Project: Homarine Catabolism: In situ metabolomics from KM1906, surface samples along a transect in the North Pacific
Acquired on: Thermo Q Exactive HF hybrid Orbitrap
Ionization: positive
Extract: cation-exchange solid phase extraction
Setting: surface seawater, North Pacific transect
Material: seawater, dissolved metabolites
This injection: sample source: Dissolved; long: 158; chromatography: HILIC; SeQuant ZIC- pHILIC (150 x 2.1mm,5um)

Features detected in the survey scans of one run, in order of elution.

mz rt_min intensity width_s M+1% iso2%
91.030 20.30 1.4e4 19 - -
100.040 20.32 2.0e4 57 - -
129.091 20.32 1.8e4 86 - -
353.906 20.32 1.8e4 68 - -
273.961 20.32 1.6e4 38 - -
198.950 20.32 1.4e4 29 - -
412.889 20.33 1.8e4 43 - -
121.029 20.33 1.4e4 25 - -
210.930 20.35 2.2e4 34 - -
314.887 20.35 1.8e4 61 - -
274.994 20.35 1.7e4 15 - -
232.114 20.36 1.9e4 22 - -
233.123 20.36 1.6e4 26 - -
153.128 20.36 1.5e4 27 - -
125.060 20.36 1.5e4 12 - -
209.154 20.39 1.9e4 12 - -
99.067 20.39 1.6e4 27 - -
171.960 20.41 2.1e4 191 - -
240.143 20.41 2.0e4 27 - -
207.018 20.41 1.9e4 22 - -
178.903 20.41 1.5e4 55 - -
141.139 20.42 1.7e4 5 - -
140.107 20.42 1.4e4 16 - -
126.092 20.44 1.6e4 9 - -
184.920 20.46 2.3e4 69 - -
157.123 20.46 1.9e4 46 - -
148.112 20.46 1.8e4 92 - -
84.045 20.46 1.5e4 26 - -
164.971 20.47 1.9e4 132 - -
456.883 20.47 1.6e4 37 - -
358.919 20.47 1.5e4 17 - -
213.078 20.47 1.4e4 21 - -
398.913 20.49 1.9e4 14 - -
399.028 20.49 1.4e4 10 - -
63.064 20.49 1.4e4 12 - -
274.960 20.50 1.7e4 24 - -
462.147 20.52 2.0e4 61 - -
125.091 20.54 1.7e4 45 - -
172.097 20.54 1.6e4 15 - -
124.041 20.55 2.3e4 43 - -
167.154 20.55 1.9e4 36 - -
230.140 20.55 1.6e4 37 - -
323.911 20.57 1.5e4 21 - -
143.154 20.58 1.8e4 99 - -
166.050 20.58 1.6e4 31 - -
209.154 20.58 1.5e4 10 - -
210.930 20.60 1.7e4 10 - -
300.928 20.60 1.6e4 12 - -
440.907 20.60 1.6e4 23 - -
146.926 20.60 1.4e4 9 - -
197.154 20.61 1.4e4 20 - -
340.866 20.63 1.5e4 44 - -
256.984 20.63 1.5e4 7 - -
184.133 20.64 1.5e4 5 - -
475.894 20.66 1.9e4 21 - -
166.065 20.66 1.9e4 49 - -
195.122 20.66 1.7e4 24 - -
150.092 20.66 1.7e4 28 - -
195.088 20.66 1.7e4 34 - -
216.160 20.66 1.5e4 29 - -
390.965 20.67 1.9e4 48 - -
356.280 20.67 1.8e4 24 - -
424.264 20.67 1.4e4 12 - -
358.878 20.69 1.7e4 4 - -
340.268 20.69 1.7e4 50 - -
304.937 20.71 2.8e4 15 - -
111.117 20.71 1.8e4 94 - -
220.932 20.71 1.6e4 38 - -
102.056 20.71 1.5e4 25 - -
402.884 20.72 2.8e4 21 - -
213.078 20.72 1.9e4 43 - -
70.041 20.74 2.3e4 24 - -
100.051 20.74 1.7e4 55 - -
100.040 20.74 1.6e4 22 - -
492.325 20.75 2.1e4 69 - -
227.280 20.75 2.0e4 91 - -
207.018 20.75 1.6e4 22 - -
276.921 20.75 1.6e4 27 - -
83.086 20.75 1.4e4 6 - -
107.967 20.77 2.3e4 16 - -
159.022 20.77 2.2e4 12 - -
113.046 20.77 1.8e4 6 - -
143.011 20.77 1.6e4 48 - -
183.138 20.77 1.6e4 8 - -
155.071 20.77 1.4e4 10 - -
156.077 20.79 1.5e4 45 - -
97.051 20.79 1.4e4 24 - -
358.919 20.80 2.1e4 47 - -
124.041 20.82 2.7e4 10 - -
176.962 20.82 2.2e4 17 - -
198.944 20.82 1.9e4 18 - -
73.077 20.83 1.9e4 50 - -
164.107 20.83 1.6e4 7 - -
280.911 20.83 1.6e4 23 - -
301.885 20.83 1.4e4 7 - -
126.092 20.83 1.4e4 7 - -
358.878 20.83 1.4e4 6 - -
338.870 20.85 2.1e4 229 - -
178.123 20.85 1.7e4 33 - -
303.904 20.85 1.7e4 14 - -
